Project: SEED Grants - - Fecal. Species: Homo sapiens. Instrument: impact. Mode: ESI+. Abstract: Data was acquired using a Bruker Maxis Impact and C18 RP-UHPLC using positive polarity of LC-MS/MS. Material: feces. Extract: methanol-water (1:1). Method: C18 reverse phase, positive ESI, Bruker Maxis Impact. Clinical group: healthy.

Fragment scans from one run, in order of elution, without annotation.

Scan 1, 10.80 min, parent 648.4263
648.427:100 628.747:87 337.097:77 629.080:75 629.414:39 629.749:16 338.101:11 645.484:10 630.079:5 646.488:5 333.196:3 438.269:2 339.101:2 467.294:2 389.239:2 645.640:2 361.223:2 318.164:2

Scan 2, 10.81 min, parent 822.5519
822.551:100 819.198:2 820.280:2 819.548:2 820.192:1 525.321:1 554.358:1 805.278:1 820.530:1 467.297:1 525.838:1 583.379:1 438.276:1 409.263:1 496.818:1 583.879:1 820.030:1 651.489:1

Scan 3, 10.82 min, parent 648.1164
648.117:100 337.109:56 629.104:37 628.769:33 629.438:19 645.502:6 338.113:6 629.769:5 317.174:4 318.177:3 646.515:3 644.502:3 361.234:2 409.270:2 333.207:2 645.432:2 630.103:2 496.350:2

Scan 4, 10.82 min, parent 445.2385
443.339:100 445.238:21 315.100:8 179.072:6 333.112:5 259.037:5 389.176:4 337.108:2 371.164:2 231.041:2

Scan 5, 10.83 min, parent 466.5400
466.541:100 464.431:13 129.990:2 90.979:2 158.967:2 463.423:2 464.308:1

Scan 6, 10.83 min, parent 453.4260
453.425:100 450.412:20 451.421:12 187.041:9

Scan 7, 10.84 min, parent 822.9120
822.914:100 819.566:4 819.898:3 554.383:3 819.217:2 820.546:2 818.871:2 380.241:2 525.347:2 628.757:2 525.865:1 496.334:1 438.785:1 612.439:1 447.296:1 583.411:1 409.764:1 583.907:1

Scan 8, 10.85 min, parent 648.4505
648.450:100 337.108:24 628.768:15 629.103:13 629.436:6 338.112:3 645.506:3 629.769:2 333.209:2 467.317:2 318.179:1 646.518:1 447.300:1 409.775:1 438.294:1 563.393:1 409.273:1 621.417:1

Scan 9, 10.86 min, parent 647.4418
647.444:100 337.109:62 629.104:45 628.767:42 629.440:19 645.507:15 317.174:13 644.499:12 318.179:10 629.775:6 447.299:5 333.210:5 338.112:5 380.252:4 563.384:4 389.260:4 496.333:4 467.315:3

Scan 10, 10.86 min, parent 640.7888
638.435:100 317.175:83 638.101:83 638.766:70 639.104:23 389.257:19 467.315:17 380.252:16 447.300:14 438.295:14 409.272:13 117.093:12 409.773:10 621.419:9 563.382:9 505.344:8 318.182:8 380.753:8

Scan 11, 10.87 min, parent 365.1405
365.140:100 90.978:20 158.967:12 243.101:9 226.953:7 105.035:3 163.078:3 363.218:2 363.169:2

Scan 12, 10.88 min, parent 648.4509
648.451:100 337.109:9 628.769:6 629.104:5 629.436:2 338.111:1 629.771:1 645.509:1 447.299:1 646.490:1 409.272:1
